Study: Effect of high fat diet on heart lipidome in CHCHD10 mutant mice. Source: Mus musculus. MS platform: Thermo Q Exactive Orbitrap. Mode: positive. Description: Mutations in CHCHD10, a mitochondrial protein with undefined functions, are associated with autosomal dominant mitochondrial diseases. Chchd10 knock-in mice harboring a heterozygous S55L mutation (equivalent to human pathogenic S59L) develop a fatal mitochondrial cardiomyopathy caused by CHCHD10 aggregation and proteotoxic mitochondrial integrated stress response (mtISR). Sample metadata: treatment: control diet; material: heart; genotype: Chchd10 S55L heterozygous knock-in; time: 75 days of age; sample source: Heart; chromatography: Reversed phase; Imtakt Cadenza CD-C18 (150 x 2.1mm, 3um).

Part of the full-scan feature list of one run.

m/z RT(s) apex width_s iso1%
499.5204 1043 5.5e5 8 -
846.5410 1044 1.4e6 10 -
842.6388 1044 9.1e5 9 -
804.4928 1044 6.2e5 17 -
913.5782 1045 4.4e6 13 57
785.6625 1045 4.0e6 8 -
779.5406 1045 2.1e6 13 -
749.6154 1045 1.2e6 9 -
784.7010 1046 1.6e6 15 -
785.5106 1047 3.8e6 16 -
784.4653 1047 1.8e6 13 -
341.3042 1048 3.2e5 10 -
775.5931 1050 2.9e6 18 42
731.6056 1050 1.2e6 10 -
927.5323 1050 1.1e6 8 -
856.5825 1050 1.1e6 14 -
771.5724 1050 8.6e5 10 -
852.5627 1051 1.2e6 13 -
591.5329 1051 8.8e5 15 -
766.4991 1052 2.2e6 9 -
1191.7706 1052 1.2e6 8 81
823.5433 1052 1.2e6 13 -
810.5190 1053 2.1e6 26 -
814.5691 1053 1.7e6 6 -
881.5898 1053 9.6e5 9 -
777.5592 1053 5.9e5 9 -
576.5700 1054 1.8e6 9 -
757.6369 1054 1.6e6 9 -
918.6863 1054 1.4e6 7 52
738.6205 1054 1.3e6 9 -
810.5326 1054 1.2e6 9 -
795.5620 1054 6.2e5 7 -
743.5755 1054 5.6e5 5 -
756.5539 1054 4.2e5 9 -
818.5651 1055 1.7e6 7 54
780.5879 1055 1.3e6 10 -
641.5499 1056 2.9e6 9 53
901.5796 1056 1.7e6 9 -
817.6413 1056 1.4e6 9 57
754.4773 1056 1.2e6 6 -
